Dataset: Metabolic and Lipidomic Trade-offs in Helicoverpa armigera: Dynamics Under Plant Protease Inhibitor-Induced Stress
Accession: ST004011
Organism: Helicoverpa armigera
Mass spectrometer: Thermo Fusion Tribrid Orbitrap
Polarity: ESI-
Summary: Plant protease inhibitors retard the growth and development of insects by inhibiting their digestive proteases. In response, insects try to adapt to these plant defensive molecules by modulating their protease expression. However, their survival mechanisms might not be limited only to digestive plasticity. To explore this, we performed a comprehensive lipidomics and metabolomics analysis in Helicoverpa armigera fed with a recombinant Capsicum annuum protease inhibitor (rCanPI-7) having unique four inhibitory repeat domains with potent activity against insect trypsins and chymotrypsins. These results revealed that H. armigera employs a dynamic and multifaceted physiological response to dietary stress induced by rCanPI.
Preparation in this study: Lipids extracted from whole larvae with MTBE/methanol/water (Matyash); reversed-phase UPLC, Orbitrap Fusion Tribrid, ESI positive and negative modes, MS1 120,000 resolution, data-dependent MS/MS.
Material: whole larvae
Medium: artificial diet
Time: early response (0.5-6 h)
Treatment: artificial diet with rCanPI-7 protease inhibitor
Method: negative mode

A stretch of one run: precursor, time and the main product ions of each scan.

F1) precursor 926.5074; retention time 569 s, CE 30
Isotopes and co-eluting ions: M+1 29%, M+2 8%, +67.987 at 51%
mass=152.9954, intensity=85; mass=192.2188, intensity=13; mass=223.1225, intensity=16; mass=236.0566, intensity=16; mass=241.0123, intensity=29; mass=279.2332, intensity=36; mass=280.2363, intensity=19; mass=447.2467, intensity=17; mass=486.0964, intensity=17; mass=650.1810, intensity=18; mass=654.2510, intensity=15; mass=684.7445, intensity=15; mass=858.5210, intensity=100

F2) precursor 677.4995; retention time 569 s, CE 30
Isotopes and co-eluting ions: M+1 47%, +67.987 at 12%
mass=75.0772, intensity=75; mass=99.1244, intensity=85; mass=116.9580, intensity=79; mass=311.2240, intensity=100; mass=328.3283, intensity=82; mass=347.1744, intensity=88; mass=478.3574, intensity=94; mass=514.1776, intensity=98

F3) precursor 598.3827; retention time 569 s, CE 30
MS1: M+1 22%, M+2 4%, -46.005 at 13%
mass=148.8068, intensity=4; mass=148.8150, intensity=7; mass=148.8239, intensity=6; mass=148.8320, intensity=18; mass=148.8412, intensity=8; mass=148.8492, intensity=8; mass=148.8576, intensity=4; mass=148.9059, intensity=3; mass=151.0395, intensity=7; mass=152.0430, intensity=5; mass=179.0345, intensity=14; mass=195.0296, intensity=100; mass=196.0330, intensity=34; mass=334.3528, intensity=3; mass=380.3536, intensity=3; mass=419.3504, intensity=4; mass=420.3570, intensity=13; mass=554.3932, intensity=4; mass=598.3825, intensity=78

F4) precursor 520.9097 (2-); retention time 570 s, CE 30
mass=112.9854, intensity=100; mass=173.4829, intensity=3; mass=173.4901, intensity=3; mass=180.9728, intensity=37; mass=248.9603, intensity=62; mass=316.9467, intensity=7

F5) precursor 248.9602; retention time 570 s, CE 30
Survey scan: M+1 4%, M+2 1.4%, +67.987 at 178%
mass=112.9853, intensity=100; mass=119.9178, intensity=2; mass=221.1176, intensity=3

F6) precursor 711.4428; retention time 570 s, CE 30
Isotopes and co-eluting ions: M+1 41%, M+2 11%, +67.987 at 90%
mass=112.9854, intensity=76; mass=137.1562, intensity=8; mass=158.9748, intensity=10; mass=279.2322, intensity=83; mass=295.2278, intensity=100; mass=313.2386, intensity=10; mass=382.7960, intensity=7; mass=389.7272, intensity=7; mass=459.4142, intensity=8; mass=489.8402, intensity=8; mass=565.1500, intensity=8; mass=575.4680, intensity=28; mass=597.4501, intensity=56; mass=636.5444, intensity=9; mass=706.5407, intensity=8

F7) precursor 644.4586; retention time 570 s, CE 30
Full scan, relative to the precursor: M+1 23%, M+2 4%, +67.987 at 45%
mass=154.8940, intensity=9; mass=277.2173, intensity=17; mass=278.2200, intensity=8; mass=279.2327, intensity=100; mass=280.2363, intensity=96; mass=295.2272, intensity=90; mass=296.2312, intensity=69; mass=313.2375, intensity=14; mass=314.2427, intensity=10; mass=365.3647, intensity=8; mass=406.2147, intensity=9; mass=576.4728, intensity=13; mass=598.4544, intensity=36

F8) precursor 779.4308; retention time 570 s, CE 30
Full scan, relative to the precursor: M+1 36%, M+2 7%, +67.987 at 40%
mass=112.9854, intensity=100; mass=126.9050, intensity=90; mass=188.0545, intensity=14; mass=189.0905, intensity=14; mass=279.2325, intensity=83; mass=295.2271, intensity=77; mass=322.7410, intensity=15; mass=363.8911, intensity=13; mass=407.2701, intensity=18; mass=407.3050, intensity=17; mass=407.3350, intensity=21; mass=575.4683, intensity=44; mass=597.4507, intensity=49; mass=623.8925, intensity=14

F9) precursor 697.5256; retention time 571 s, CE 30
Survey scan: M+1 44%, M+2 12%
mass=277.2172, intensity=18; mass=278.2211, intensity=10; mass=281.2481, intensity=100; mass=439.9298, intensity=9; mass=493.3356, intensity=21; mass=514.5075, intensity=9; mass=629.4675, intensity=32

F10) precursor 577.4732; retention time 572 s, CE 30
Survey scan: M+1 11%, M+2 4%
mass=137.9460, intensity=3; mass=149.9907, intensity=3; mass=171.1019, intensity=9; mass=172.1055, intensity=5; mass=183.1381, intensity=3; mass=277.2169, intensity=8; mass=278.2203, intensity=14; mass=279.2332, intensity=100; mass=280.2361, intensity=100; mass=281.2387, intensity=50; mass=289.8593, intensity=3; mass=295.2280, intensity=41; mass=296.2309, intensity=60; mass=297.2328, intensity=24; mass=297.2429, intensity=33; mass=299.2591, intensity=5; mass=313.2379, intensity=9; mass=314.2417, intensity=15; mass=315.2453, intensity=10; mass=353.9508, intensity=3; mass=354.0957, intensity=3; mass=372.2423, intensity=3; mass=406.1827, intensity=3; mass=430.3573, intensity=3; mass=458.7034, intensity=3; mass=472.5236, intensity=3; mass=577.4802, intensity=12

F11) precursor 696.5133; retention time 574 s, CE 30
mass=114.9191, intensity=17; mass=214.0817, intensity=18; mass=236.7856, intensity=20; mass=239.2012, intensity=42; mass=277.2166, intensity=100; mass=281.2482, intensity=20; mass=377.8632, intensity=20; mass=453.1323, intensity=19; mass=516.1948, intensity=21; mass=519.0566, intensity=20; mass=659.3769, intensity=21; mass=688.0359, intensity=23

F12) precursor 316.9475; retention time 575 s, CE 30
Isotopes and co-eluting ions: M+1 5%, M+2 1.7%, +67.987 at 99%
mass=112.9853, intensity=100
